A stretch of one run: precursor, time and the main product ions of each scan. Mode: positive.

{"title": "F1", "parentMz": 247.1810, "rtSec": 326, "ions": {"81.067": 363, "83.060": 6655, "83.070": 939, "124.078": 752, "124.088": 372, "147.046": 725, "148.075": 4238, "148.089": 870, "165.139": 9999, "166.087": 8725, "166.141": 799, "201.046": 520, "205.064": 465, "220.082": 381}}

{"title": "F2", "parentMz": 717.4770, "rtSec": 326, "ions": {"346.728": 5000, "380.205": 9999, "392.188": 5868, "418.214": 6848, "433.190": 5648, "444.831": 9672, "464.076": 6302, "465.275": 5000, "469.339": 9779, "511.691": 4890, "546.176": 7282, "599.964": 7063, "603.582": 5324, "696.474": 7282}}

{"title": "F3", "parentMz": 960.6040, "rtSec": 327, "ions": {"133.088": 1047, "177.106": 983, "203.129": 555, "221.145": 909, "397.256": 718, "414.185": 864, "415.267": 1083, "440.365": 564, "573.347": 546, "943.548": 955, "943.585": 1584, "944.573": 1296, "944.604": 1267, "960.597": 9999}}

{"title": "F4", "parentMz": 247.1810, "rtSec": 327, "ions": {"83.062": 9999, "84.066": 592, "121.038": 329, "121.063": 271, "124.085": 308, "148.070": 1332, "148.078": 3110, "165.141": 7460, "166.054": 674, "166.087": 7084, "166.156": 320, "201.168": 238, "212.077": 304, "232.121": 279}}

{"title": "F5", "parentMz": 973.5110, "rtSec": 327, "ions": {"141.021": 1171, "159.030": 1236, "177.042": 1283, "317.053": 1307, "335.062": 1609, "353.070": 4196, "405.357": 1037, "423.363": 9999, "424.358": 1220, "424.378": 1189, "441.372": 6728, "442.377": 1803, "599.389": 1121, "811.459": 1065}}

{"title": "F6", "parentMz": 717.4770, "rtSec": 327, "ions": {"268.173": 7271, "306.124": 7143, "409.186": 6234, "505.154": 7662, "576.274": 5975, "599.271": 7271, "639.459": 5843, "676.433": 8180, "683.371": 6102, "691.719": 6102, "700.801": 8567, "709.325": 9999}}

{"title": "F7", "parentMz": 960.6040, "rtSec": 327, "ions": {"133.088": 1905, "346.297": 1496, "398.249": 870, "423.352": 1132, "424.366": 1031, "450.241": 991, "582.919": 930, "738.808": 1739, "819.458": 930, "916.670": 910, "943.577": 2226, "944.554": 1052, "955.430": 1254, "960.593": 9999}}

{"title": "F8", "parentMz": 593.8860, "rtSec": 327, "ions": {"114.093": 1960, "228.162": 2376, "408.285": 5312, "408.782": 4379, "455.830": 1919, "464.821": 4753, "464.839": 3823, "465.325": 2529, "473.336": 1738, "521.370": 9999, "521.871": 5991, "528.349": 1903, "584.903": 1682, "585.401": 3198}}

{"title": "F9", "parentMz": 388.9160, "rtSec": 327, "ions": {"91.061": 2072, "100.115": 3483, "114.092": 9999, "148.121": 4923, "155.128": 5824, "182.155": 3709, "196.169": 4112, "215.096": 3660, "217.104": 2312, "228.157": 3088, "317.197": 4773, "319.944": 2432, "326.270": 2081, "326.282": 3657}}

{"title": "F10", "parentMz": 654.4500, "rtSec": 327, "ions": {"196.171": 3474, "227.180": 3666, "341.253": 3053, "453.343": 7597, "454.336": 4658, "510.399": 3551, "580.353": 3053, "591.301": 3208, "597.419": 3514, "597.917": 3168, "636.467": 7097, "637.456": 9999, "637.496": 3056, "638.453": 3857}}

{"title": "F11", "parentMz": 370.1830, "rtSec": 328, "ions": {"111.057": 5214, "112.069": 254, "154.062": 3733, "166.127": 203, "193.134": 3000, "194.142": 267, "218.161": 270, "236.140": 9999, "237.140": 330, "237.151": 210, "247.180": 203, "352.240": 398}}

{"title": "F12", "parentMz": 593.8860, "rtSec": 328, "ions": {"114.091": 5454, "114.098": 3847, "228.160": 4465, "265.115": 3056, "392.798": 3142, "408.285": 9999, "408.790": 5458, "464.816": 5742, "464.830": 4155, "465.329": 5268, "465.351": 4079, "521.367": 7978, "521.875": 7255, "585.900": 3083}}

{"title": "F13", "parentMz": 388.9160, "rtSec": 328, "ions": {"100.117": 3051, "114.094": 9999, "115.094": 1752, "129.058": 1735, "157.051": 1491, "210.148": 2159, "210.158": 1994, "213.196": 1722, "220.185": 1805, "230.220": 1438, "277.160": 2249, "290.181": 1465, "317.200": 1491, "323.238": 1544}}

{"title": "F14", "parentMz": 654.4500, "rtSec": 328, "ions": {"323.236": 2335, "341.245": 2636, "403.109": 2136, "453.349": 2693, "454.329": 2496, "464.209": 1933, "523.400": 3355, "598.418": 1906, "604.952": 1825, "636.254": 2039, "636.445": 2561, "636.478": 9999, "637.471": 5596, "638.475": 3220}}

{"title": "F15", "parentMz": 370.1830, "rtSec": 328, "ions": {"100.113": 231, "111.056": 6386, "154.061": 3930, "154.072": 512, "191.117": 213, "193.134": 2478, "208.143": 248, "236.140": 9999, "237.139": 830, "270.055": 369, "303.130": 222, "327.217": 294}}

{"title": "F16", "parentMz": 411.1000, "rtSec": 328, "ions": {"100.115": 696, "112.115": 944, "114.093": 733, "129.052": 953, "156.151": 742, "157.051": 2444, "161.053": 880, "166.135": 715, "197.043": 3296, "215.095": 3148, "237.065": 1829, "237.078": 9999, "295.097": 724, "321.189": 825}}

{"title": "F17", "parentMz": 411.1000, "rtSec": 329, "ions": {"111.042": 869, "112.114": 581, "114.092": 1237, "128.074": 561, "157.048": 1254, "196.175": 660, "197.042": 2563, "215.093": 2753, "215.106": 712, "237.074": 9999, "237.083": 4263, "284.067": 594, "291.167": 583, "292.162": 583}}

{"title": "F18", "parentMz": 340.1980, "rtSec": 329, "ions": {"100.114": 2138, "119.087": 551, "133.066": 906, "147.082": 4687, "161.062": 2448, "171.085": 510, "199.113": 660, "213.130": 732, "223.110": 558, "240.100": 628, "241.123": 9999, "241.137": 1506, "242.125": 1704, "340.196": 804}}

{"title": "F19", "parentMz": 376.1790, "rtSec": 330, "ions": {"105.078": 2101, "168.045": 2896, "172.170": 2776, "177.113": 3650, "195.081": 2420, "211.152": 2579, "242.187": 2658, "268.228": 3213, "276.160": 5471, "277.191": 4203, "277.208": 9999, "294.107": 2215, "295.105": 2301, "302.121": 2142}}

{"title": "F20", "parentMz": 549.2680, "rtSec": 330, "ions": {"165.106": 7274, "191.071": 5907, "265.117": 9999, "291.088": 5000, "310.129": 8408, "347.187": 5114, "354.112": 7274, "355.290": 5114, "411.184": 5343, "436.316": 6934, "449.817": 5114, "450.054": 5226, "490.320": 6024, "505.165": 5114}}

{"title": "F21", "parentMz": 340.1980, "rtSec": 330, "ions": {"93.080": 1299, "107.050": 1599, "147.077": 1556, "147.086": 3598, "161.061": 6601, "213.129": 1774, "240.098": 3298, "240.108": 2514, "241.102": 1203, "241.123": 9999, "242.125": 2329, "258.111": 3601, "258.124": 1432, "303.204": 1203}}

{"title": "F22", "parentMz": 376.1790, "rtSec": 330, "ions": {"114.091": 4201, "148.130": 3535, "176.118": 5714, "191.074": 2709, "207.095": 3946, "262.142": 3535, "276.159": 9945, "277.190": 9999, "277.207": 2485, "284.221": 3298, "294.170": 3768, "296.232": 2591, "333.249": 2887, "345.096": 3475}}

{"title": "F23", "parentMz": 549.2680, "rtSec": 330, "ions": {"141.024": 3781, "145.047": 3523, "149.070": 3972, "161.066": 4869, "184.072": 5254, "248.145": 3523, "289.721": 9999, "370.871": 8653, "433.134": 5318, "436.315": 4102, "506.236": 3459, "516.301": 4678, "531.334": 4869, "532.295": 4614}}

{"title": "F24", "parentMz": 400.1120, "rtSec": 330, "ions": {"91.055": 1462, "105.072": 583, "119.050": 622, "133.067": 1090, "135.045": 1660, "135.052": 416, "145.030": 733, "149.062": 934, "160.077": 554, "161.061": 9999, "162.061": 448, "162.069": 387, "173.024": 1246, "178.086": 1457}}

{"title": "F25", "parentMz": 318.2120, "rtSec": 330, "ions": {"81.069": 386, "114.095": 479, "138.057": 3130, "139.055": 491, "165.076": 679, "165.084": 353, "180.102": 1304, "190.163": 374, "218.150": 805, "219.121": 541, "236.167": 9999, "237.170": 1550, "247.157": 491, "247.171": 474}}

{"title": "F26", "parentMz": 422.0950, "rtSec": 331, "ions": {"105.072": 7356, "121.101": 7733, "133.101": 6602, "147.113": 7733, "154.125": 5942, "161.059": 9360, "191.176": 5471, "198.053": 7073, "261.033": 7167, "261.206": 9999, "309.066": 5565, "334.113": 5942, "378.135": 7544, "379.296": 6790}}

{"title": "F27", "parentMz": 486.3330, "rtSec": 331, "ions": {"112.110": 3961, "187.133": 9999, "187.142": 5901, "209.160": 4272, "211.148": 6527, "219.157": 4373, "234.126": 3884, "248.217": 5126, "260.178": 4582, "268.088": 6060, "313.120": 5049, "321.176": 4195, "325.203": 4428, "396.078": 4428}}

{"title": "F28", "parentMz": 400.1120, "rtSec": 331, "ions": {"91.052": 898, "91.058": 1092, "103.054": 449, "105.073": 1087, "119.050": 2098, "133.065": 1266, "135.044": 1964, "145.030": 909, "149.057": 980, "161.060": 9999, "162.061": 689, "162.069": 606, "173.028": 1346, "178.087": 1327}}

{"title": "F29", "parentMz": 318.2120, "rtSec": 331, "ions": {"109.106": 658, "138.053": 1564, "138.059": 1997, "138.065": 1313, "154.068": 587, "157.111": 799, "166.086": 1124, "180.097": 688, "205.044": 617, "218.157": 1457, "236.168": 9999, "237.180": 925, "277.241": 607, "302.248": 625}}

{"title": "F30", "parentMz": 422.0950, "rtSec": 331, "ions": {"95.084": 3371, "100.110": 2561, "107.093": 2313, "147.125": 2932, "161.060": 3676, "177.169": 3388, "184.072": 2396, "201.136": 3916, "215.178": 3100, "280.086": 2231, "362.107": 2768, "378.133": 9999, "386.255": 2148, "405.223": 2910}}

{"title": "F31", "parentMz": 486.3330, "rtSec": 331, "ions": {"114.091": 6666, "161.133": 6666, "187.123": 6666, "188.141": 5833, "188.148": 6189, "195.073": 7259, "201.165": 6782, "215.072": 5356, "310.661": 6782, "373.176": 5472, "373.216": 6425, "398.254": 5833, "404.245": 8448, "468.308": 9999}}

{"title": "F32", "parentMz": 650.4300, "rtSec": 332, "ions": {"386.211": 2873, "464.827": 5630, "465.833": 2690, "521.372": 7131, "521.867": 3433, "529.889": 3020, "577.416": 2350, "577.911": 9999, "578.416": 4739, "586.925": 2973, "633.296": 3158, "641.437": 3363, "641.463": 5355, "641.934": 3113}}

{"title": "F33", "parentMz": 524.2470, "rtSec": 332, "ions": {"209.182": 5353, "247.189": 4847, "265.229": 5554, "272.117": 4847, "355.683": 5049, "410.019": 5755, "416.076": 5666, "439.055": 5558, "452.714": 5250, "488.346": 5353, "494.775": 7110, "505.717": 5956, "507.335": 4946, "524.244": 9999}}

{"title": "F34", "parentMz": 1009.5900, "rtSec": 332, "ions": {"189.165": 74, "380.192": 103, "429.325": 62, "560.749": 62, "852.687": 83, "909.419": 70, "913.402": 78, "930.740": 81, "947.969": 72, "964.473": 84, "986.372": 97, "991.729": 101, "992.472": 93, "1009.582": 9999}}

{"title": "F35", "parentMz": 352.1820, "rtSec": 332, "ions": {"72.050": 4353, "97.060": 4353, "100.114": 5000, "112.119": 6292, "119.098": 4193, "153.076": 5566, "162.068": 9999, "173.097": 3870, "191.073": 8471, "223.106": 4102, "241.096": 4114, "271.147": 7098, "278.126": 3790, "334.216": 7741}}

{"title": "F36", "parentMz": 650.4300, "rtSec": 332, "ions": {"228.163": 2164, "341.244": 2875, "408.287": 2526, "464.821": 2714, "521.373": 6257, "521.865": 2708, "577.907": 4928, "577.925": 9999, "578.402": 3040, "578.421": 3960, "584.899": 3040, "641.436": 6872, "641.935": 3676, "642.452": 2365}}

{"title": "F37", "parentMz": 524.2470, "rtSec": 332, "ions": {"114.088": 5104, "124.083": 5104, "207.073": 6611, "209.168": 5320, "239.149": 5422, "324.763": 9999, "345.065": 5317, "355.123": 5317, "362.228": 5317, "376.205": 6807, "392.298": 5743, "474.257": 9148, "493.255": 6276, "506.203": 5743}}

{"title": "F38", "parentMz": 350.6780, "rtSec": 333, "ions": {"135.081": 5727, "161.060": 4599, "165.103": 6440, "216.099": 5927, "223.087": 6083, "232.116": 9999, "247.181": 5576, "253.113": 4572, "253.124": 8769, "273.154": 6386, "294.152": 5317, "305.176": 6591, "334.212": 4497, "340.127": 5493}}

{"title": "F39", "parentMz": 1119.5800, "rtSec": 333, "ions": {"309.118": 523, "321.087": 845, "339.095": 630, "353.073": 1678, "405.351": 1349, "423.364": 9999, "424.364": 1304, "441.373": 2566, "581.381": 925, "599.395": 1417, "617.405": 643, "797.472": 605, "973.505": 2038, "974.512": 572}}

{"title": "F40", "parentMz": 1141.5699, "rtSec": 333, "ions": {"407.384": 2332, "593.436": 3458, "643.469": 4437, "763.414": 2556, "770.455": 3159, "819.448": 9999, "887.739": 3159, "899.550": 4061, "925.925": 3007, "952.192": 2556, "1039.452": 3458, "1123.834": 2556, "1129.613": 2257, "1133.460": 3084}}

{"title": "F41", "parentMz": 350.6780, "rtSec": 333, "ions": {"83.086": 4716, "135.081": 6664, "149.024": 5883, "223.102": 7787, "232.111": 8378, "239.119": 6777, "247.187": 6103, "250.160": 5668, "253.117": 8310, "257.146": 5502, "266.161": 6620, "273.153": 9999, "294.151": 4580, "333.177": 5336}}

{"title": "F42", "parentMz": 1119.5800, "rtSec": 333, "ions": {"309.118": 523, "353.068": 889, "405.351": 742, "423.363": 9999, "441.376": 2539, "581.395": 1024, "585.420": 550, "599.384": 861, "599.404": 2077, "617.409": 488, "797.468": 558, "959.525": 419, "973.513": 598, "974.505": 711}}

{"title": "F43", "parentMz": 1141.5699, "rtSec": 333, "ions": {"311.091": 9075, "335.069": 9999, "475.263": 5555, "686.497": 7595, "799.567": 7407, "820.489": 9631, "892.364": 9443, "911.110": 6667, "960.555": 7783, "1009.697": 9075, "1038.424": 8151, "1060.013": 9631, "1098.189": 5743, "1118.672": 6111}}

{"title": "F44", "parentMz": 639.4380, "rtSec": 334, "ions": {"114.091": 3453, "341.247": 5139, "388.798": 3215, "453.839": 3960, "454.342": 8042, "510.380": 3655, "510.859": 3825, "510.878": 5242, "566.924": 8806, "567.418": 7455, "573.925": 3357, "574.412": 3303, "630.443": 7604, "630.960": 9999}}

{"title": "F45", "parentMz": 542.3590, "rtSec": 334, "ions": {"114.090": 5620, "210.151": 4792, "227.181": 2433, "228.161": 9999, "266.211": 1787, "341.243": 9149, "341.262": 2519, "393.269": 1525, "393.285": 1527, "397.312": 1590, "411.293": 4123, "524.372": 6313, "525.376": 1466, "542.364": 1736}}

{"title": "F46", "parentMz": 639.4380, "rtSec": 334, "ions": {"114.090": 3728, "228.159": 3294, "341.243": 4005, "454.336": 2563, "501.380": 3220, "510.872": 4277, "517.371": 2678, "566.924": 4277, "567.418": 6369, "567.932": 3347, "630.451": 9999, "630.943": 4187, "630.969": 3989, "631.441": 2372}}

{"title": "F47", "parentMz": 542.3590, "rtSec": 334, "ions": {"114.091": 3977, "210.149": 1427, "228.160": 8651, "228.182": 1088, "229.162": 1340, "245.190": 1510, "279.209": 1100, "340.257": 1021, "341.246": 9999, "342.250": 1466, "393.283": 1368, "397.299": 1001, "397.318": 1293, "524.374": 4189}}

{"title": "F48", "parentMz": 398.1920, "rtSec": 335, "ions": {"83.091": 5274, "112.116": 5152, "121.065": 5152, "135.081": 7284, "176.079": 5274, "192.112": 9999, "206.124": 5870, "213.105": 7906, "249.064": 5152, "251.170": 8389, "299.077": 6109, "299.140": 5274, "316.189": 5152, "380.085": 7071}}

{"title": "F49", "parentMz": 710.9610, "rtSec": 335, "ions": {"245.199": 5361, "403.144": 5361, "515.139": 5361, "519.968": 6809, "576.253": 5943, "588.230": 8841, "626.276": 9999, "627.318": 6953, "653.259": 5651, "662.299": 5796, "665.683": 7104, "686.427": 9420, "694.278": 6230, "702.427": 7828}}

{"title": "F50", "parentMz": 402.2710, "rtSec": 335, "ions": {"126.131": 4941, "135.082": 4363, "149.031": 9999, "171.007": 6912, "174.054": 4709, "179.036": 4556, "207.066": 8444, "229.054": 8244, "320.181": 4709, "321.099": 5349, "322.208": 5847, "331.727": 5164, "344.169": 5164, "402.272": 4976}}

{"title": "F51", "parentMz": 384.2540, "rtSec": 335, "ions": {"100.111": 2411, "112.117": 1416, "114.091": 9999, "114.097": 2885, "161.068": 1416, "196.173": 2069, "209.166": 2685, "210.147": 2812, "213.198": 1586, "240.209": 1479, "243.182": 1733, "258.143": 1395, "266.210": 2193, "348.184": 1416}}

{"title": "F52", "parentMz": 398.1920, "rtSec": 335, "ions": {"114.093": 9243, "119.095": 9073, "127.114": 5000, "135.080": 5582, "137.067": 5116, "143.029": 7442, "167.076": 6977, "202.057": 9999, "213.211": 7789, "299.189": 6511, "317.182": 7096, "380.282": 6630, "381.175": 5349, "381.283": 5582}}

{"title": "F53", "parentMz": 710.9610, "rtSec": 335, "ions": {"348.217": 3389, "438.179": 3473, "506.378": 7625, "515.654": 9999, "558.358": 4660, "561.227": 4320, "568.643": 3557, "581.233": 5339, "586.855": 3473, "599.371": 3644, "624.253": 4405, "654.957": 3644, "668.492": 6117, "673.323": 5084}}

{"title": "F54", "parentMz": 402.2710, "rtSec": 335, "ions": {"112.112": 1603, "133.075": 1776, "149.022": 9634, "149.031": 1846, "157.045": 2377, "157.080": 1576, "171.006": 4240, "179.030": 4698, "203.088": 1919, "207.068": 9999, "207.078": 2333, "229.048": 8077, "302.217": 1633, "369.195": 2091}}

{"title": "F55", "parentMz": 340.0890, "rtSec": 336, "ions": {"133.066": 1559, "134.065": 289, "161.060": 9999, "162.065": 439, "185.060": 360, "222.185": 312, "223.191": 646, "280.073": 246, "323.095": 2846}}

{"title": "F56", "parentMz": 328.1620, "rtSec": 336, "ions": {"82.077": 1036, "95.086": 975, "110.061": 9975, "114.092": 3010, "114.097": 942, "135.045": 675, "137.061": 9999, "142.136": 690, "189.089": 737, "192.139": 5610, "192.149": 1553, "196.116": 675, "200.040": 825, "229.104": 1411}}

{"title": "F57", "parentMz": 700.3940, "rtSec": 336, "ions": {"128.079": 290, "247.178": 261, "436.286": 231, "480.701": 267, "488.294": 362, "526.911": 285, "542.382": 403, "584.911": 296, "664.943": 326, "668.382": 9999, "669.386": 4563, "682.240": 273, "691.480": 243, "691.971": 332}}

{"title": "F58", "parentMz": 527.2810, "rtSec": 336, "ions": {"89.055": 1609, "133.087": 9999, "144.071": 2517, "144.080": 3574, "166.098": 1760, "177.109": 1865, "211.073": 1505, "251.123": 1194, "294.143": 1194, "377.107": 1167, "429.218": 1401, "436.231": 1194, "439.034": 2829, "467.052": 1401}}

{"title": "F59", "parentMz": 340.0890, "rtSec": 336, "ions": {"133.065": 1599, "161.061": 9999, "185.057": 213, "229.053": 297, "323.093": 2715}}

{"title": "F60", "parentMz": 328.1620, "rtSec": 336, "ions": {"101.066": 2213, "110.062": 8671, "114.091": 9999, "137.059": 7114, "138.067": 1380, "139.133": 1719, "147.082": 1927, "192.136": 3567, "218.028": 1354, "227.181": 2265, "229.109": 6948, "229.118": 1760, "233.086": 1537, "305.052": 1666}}

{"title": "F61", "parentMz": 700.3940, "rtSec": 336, "ions": {"163.151": 292, "247.177": 596, "371.218": 292, "434.216": 558, "514.347": 285, "532.284": 406, "608.202": 285, "660.193": 406, "663.381": 285, "668.383": 9999, "668.420": 361, "669.388": 4094, "691.983": 488, "700.392": 1009}}

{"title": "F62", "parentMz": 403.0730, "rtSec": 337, "ions": {"99.014": 611, "147.057": 663, "149.024": 9125, "150.025": 882, "157.051": 736, "171.003": 1648, "171.014": 1136, "179.032": 1603, "199.052": 2308, "207.066": 9613, "208.080": 769, "211.085": 858, "211.094": 1108, "229.049": 9999}}

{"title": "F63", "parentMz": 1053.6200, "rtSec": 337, "ions": {"98.016": 148, "172.072": 144, "248.104": 318, "484.341": 148, "596.378": 191, "695.239": 235, "709.464": 300, "724.297": 296, "904.836": 157, "1011.707": 157, "1032.591": 157, "1033.514": 322, "1036.360": 170, "1053.604": 9999}}

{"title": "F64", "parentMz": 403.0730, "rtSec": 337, "ions": {"147.051": 443, "147.058": 920, "149.025": 9999, "150.028": 814, "171.007": 2042, "199.052": 3083, "199.063": 523, "207.068": 8974, "208.067": 752, "211.089": 1505, "229.048": 6908, "229.099": 503, "230.055": 748, "239.081": 897}}

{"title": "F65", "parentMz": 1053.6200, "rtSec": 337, "ions": {"462.196": 303, "495.740": 303, "784.508": 285, "811.245": 543, "871.730": 405, "905.418": 331, "995.008": 267, "1021.458": 635, "1022.454": 377, "1022.748": 285, "1035.325": 340, "1039.483": 699, "1042.399": 322, "1053.609": 9999}}

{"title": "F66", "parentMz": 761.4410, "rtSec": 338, "ions": {"127.039": 738, "145.050": 8110, "189.161": 981, "189.168": 983, "191.179": 1174, "201.164": 876, "203.180": 984, "207.176": 754, "409.349": 849, "437.342": 9999, "438.346": 3012, "455.351": 1893, "581.385": 1382, "599.393": 1625}}

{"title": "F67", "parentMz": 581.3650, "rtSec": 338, "ions": {"127.034": 1135, "127.041": 4209, "145.048": 2253, "159.121": 2447, "189.164": 4707, "191.179": 9228, "201.165": 7758, "203.180": 2433, "247.171": 9999, "247.181": 2363, "437.340": 8261, "437.363": 1319, "438.348": 1929, "581.360": 2406}}

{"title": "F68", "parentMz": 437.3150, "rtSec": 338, "ions": {"109.103": 5220, "119.088": 2821, "145.103": 3645, "149.025": 7227, "159.118": 3300, "173.135": 4037, "175.147": 3085, "177.168": 2920, "187.149": 3152, "189.164": 6592, "191.179": 4065, "201.165": 9999, "207.067": 3192, "233.154": 3600}}

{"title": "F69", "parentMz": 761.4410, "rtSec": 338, "ions": {"127.044": 676, "145.050": 8310, "189.164": 1399, "191.177": 984, "201.165": 695, "207.175": 1064, "247.172": 1963, "391.338": 620, "437.342": 9999, "438.348": 2381, "455.353": 1699, "581.382": 918, "599.396": 913, "761.441": 619}}

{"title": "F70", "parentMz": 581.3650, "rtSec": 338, "ions": {"127.039": 4987, "135.117": 1764, "189.165": 8027, "190.167": 1795, "191.182": 9999, "201.163": 7299, "202.165": 1918, "203.180": 3122, "217.194": 1808, "247.169": 9975, "248.171": 1820, "437.346": 8808, "438.336": 2445, "581.365": 3271}}

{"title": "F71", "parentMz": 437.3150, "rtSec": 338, "ions": {"107.089": 2433, "119.087": 3337, "121.103": 7597, "133.108": 2925, "149.023": 4287, "175.147": 2729, "187.150": 6655, "189.162": 5190, "189.175": 2553, "191.190": 4177, "201.163": 9999, "207.060": 2641, "207.072": 4194, "215.182": 3298}}

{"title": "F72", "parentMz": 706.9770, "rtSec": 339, "ions": {"464.832": 2182, "521.381": 2124, "521.878": 2757, "577.920": 5075, "578.408": 6031, "584.899": 3579, "585.413": 2105, "586.434": 2311, "634.451": 5989, "634.954": 6663, "641.447": 3485, "697.987": 8647, "698.481": 9999, "698.989": 5782}}

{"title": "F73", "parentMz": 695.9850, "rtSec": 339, "ions": {"182.160": 1355, "245.193": 1334, "317.195": 1355, "341.247": 4313, "510.880": 2072, "566.924": 3247, "579.286": 1554, "585.956": 2065, "623.470": 2997, "623.957": 4921, "630.942": 3091, "686.993": 7065, "687.490": 9999, "687.997": 3002}}

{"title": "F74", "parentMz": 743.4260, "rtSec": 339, "ions": {"145.048": 9183, "145.056": 2708, "191.177": 1591, "191.186": 2388, "247.168": 4545, "248.174": 1565, "288.066": 1313, "437.337": 9999, "437.360": 4306, "438.353": 1687, "581.391": 2322, "582.390": 1515, "600.100": 1364, "725.444": 2019}}

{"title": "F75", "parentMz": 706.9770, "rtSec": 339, "ions": {"228.156": 1766, "521.374": 2190, "521.859": 1710, "577.913": 6435, "578.402": 2033, "578.920": 1744, "584.901": 1710, "586.413": 1882, "634.464": 2874, "634.951": 6927, "641.940": 3183, "697.987": 9999, "698.480": 5401, "698.988": 3215}}

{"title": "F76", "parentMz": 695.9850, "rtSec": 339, "ions": {"228.162": 1608, "341.245": 2598, "453.338": 2394, "566.934": 2281, "567.429": 1850, "575.420": 1663, "623.453": 3536, "623.479": 2824, "630.455": 3851, "630.951": 1888, "686.989": 5233, "687.498": 9999, "687.986": 2554, "688.009": 2999}}

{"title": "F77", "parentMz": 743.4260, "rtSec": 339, "ions": {"85.037": 2931, "145.043": 2389, "145.053": 6186, "189.162": 2607, "341.238": 2007, "437.344": 9999, "438.340": 3266, "444.186": 2369, "521.116": 2169, "566.714": 2489, "581.392": 4093, "592.281": 1727, "670.997": 2087, "743.431": 4625}}

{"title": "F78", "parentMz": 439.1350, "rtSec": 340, "ions": {"114.092": 1130, "147.121": 942, "149.023": 8837, "189.055": 3713, "189.169": 1261, "191.180": 1355, "201.170": 854, "203.178": 2235, "207.066": 9999, "208.073": 1142, "247.097": 964, "265.107": 1843, "265.118": 748, "277.074": 1219}}

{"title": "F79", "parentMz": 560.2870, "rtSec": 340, "ions": {"443.161": 9999}}

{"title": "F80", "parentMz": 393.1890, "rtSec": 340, "ions": {"112.116": 432, "133.075": 1665, "135.082": 543, "159.057": 343, "161.060": 9999, "162.065": 294, "185.076": 376, "196.183": 205, "215.154": 377, "254.118": 4760, "255.121": 301, "293.133": 1043, "393.193": 464}}

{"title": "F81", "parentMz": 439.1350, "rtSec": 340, "ions": {"114.096": 723, "119.086": 744, "147.114": 701, "149.025": 9999, "157.049": 1057, "189.055": 4482, "189.067": 953, "189.163": 794, "191.175": 789, "191.187": 1412, "203.180": 3342, "207.066": 7909, "247.097": 1343, "265.107": 1296}}

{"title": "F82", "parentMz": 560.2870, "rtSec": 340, "ions": {"179.111": 9999}}

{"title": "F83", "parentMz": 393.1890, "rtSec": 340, "ions": {"133.076": 1947, "135.081": 403, "151.086": 271, "159.066": 244, "161.059": 9999, "162.062": 601, "162.071": 298, "254.120": 6254, "255.123": 780, "255.134": 434, "293.124": 480, "293.134": 1005, "311.142": 338, "393.192": 391}}

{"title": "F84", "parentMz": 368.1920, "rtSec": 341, "ions": {"107.049": 761, "135.080": 9999, "135.130": 305, "136.084": 605, "174.094": 1268, "175.070": 467, "232.170": 310, "268.134": 4113, "268.144": 1637, "269.117": 1722, "269.151": 384, "286.150": 1717, "350.207": 354, "368.190": 506}}

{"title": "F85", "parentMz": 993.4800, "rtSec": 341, "ions": {"501.501": 354, "515.224": 216, "630.773": 456, "806.334": 204, "835.917": 192, "904.516": 192, "904.853": 270, "912.726": 216, "918.133": 198, "975.292": 186, "975.741": 348, "977.410": 282, "977.829": 198, "993.474": 9999}}

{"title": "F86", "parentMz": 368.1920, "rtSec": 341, "ions": {"107.050": 795, "114.096": 828, "135.081": 9999, "136.085": 1402, "174.097": 1957, "180.144": 464, "225.133": 444, "268.135": 5668, "269.115": 2420, "269.126": 966, "269.141": 845, "270.120": 543, "286.140": 895, "327.129": 649}}

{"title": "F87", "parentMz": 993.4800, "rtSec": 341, "ions": {"666.433": 312, "745.279": 240, "819.556": 232, "891.349": 494, "894.440": 414, "897.485": 305, "911.957": 356, "931.438": 261, "937.452": 414, "944.474": 465, "950.307": 247, "978.835": 247, "979.158": 320, "993.468": 9999}}

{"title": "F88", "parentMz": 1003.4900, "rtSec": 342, "ions": {"141.018": 1232, "159.029": 1393, "177.039": 1726, "317.052": 2722, "321.080": 948, "335.059": 1111, "353.073": 7182, "453.336": 8617, "454.337": 1158, "471.350": 9999, "472.351": 3586, "629.373": 1730, "841.418": 1217, "842.440": 1838}}

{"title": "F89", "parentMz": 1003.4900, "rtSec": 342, "ions": {"159.032": 1428, "177.038": 1365, "177.046": 1149, "317.054": 2561, "335.057": 1764, "353.071": 5991, "441.340": 1126, "453.337": 7655, "454.340": 2268, "471.345": 9999, "472.353": 2712, "629.366": 2186, "647.376": 1416, "841.421": 2402}}

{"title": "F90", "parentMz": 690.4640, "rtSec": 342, "ions": {"133.089": 6631, "316.227": 4131, "327.025": 4348, "437.340": 5110, "446.839": 9130, "462.162": 7934, "517.202": 6520, "528.230": 8151, "541.727": 4782, "552.159": 5434, "611.880": 4348, "654.465": 4893, "660.353": 4565, "683.004": 9999}}

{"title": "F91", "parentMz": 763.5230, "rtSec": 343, "ions": {"210.153": 204, "577.903": 358, "577.925": 223, "634.450": 185, "634.963": 274, "642.966": 229, "690.993": 211, "691.505": 273, "697.981": 189, "698.479": 230, "754.520": 337, "755.025": 311, "755.515": 250, "763.529": 9999}}

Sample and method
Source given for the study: cover crops
Preparation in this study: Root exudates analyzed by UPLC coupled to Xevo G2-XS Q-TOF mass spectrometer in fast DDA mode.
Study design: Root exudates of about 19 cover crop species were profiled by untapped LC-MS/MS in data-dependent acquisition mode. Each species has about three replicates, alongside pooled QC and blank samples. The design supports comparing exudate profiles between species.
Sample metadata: material: root exudate
Project: CoverCrop RootExudates LCMS/MS DDA
Accession: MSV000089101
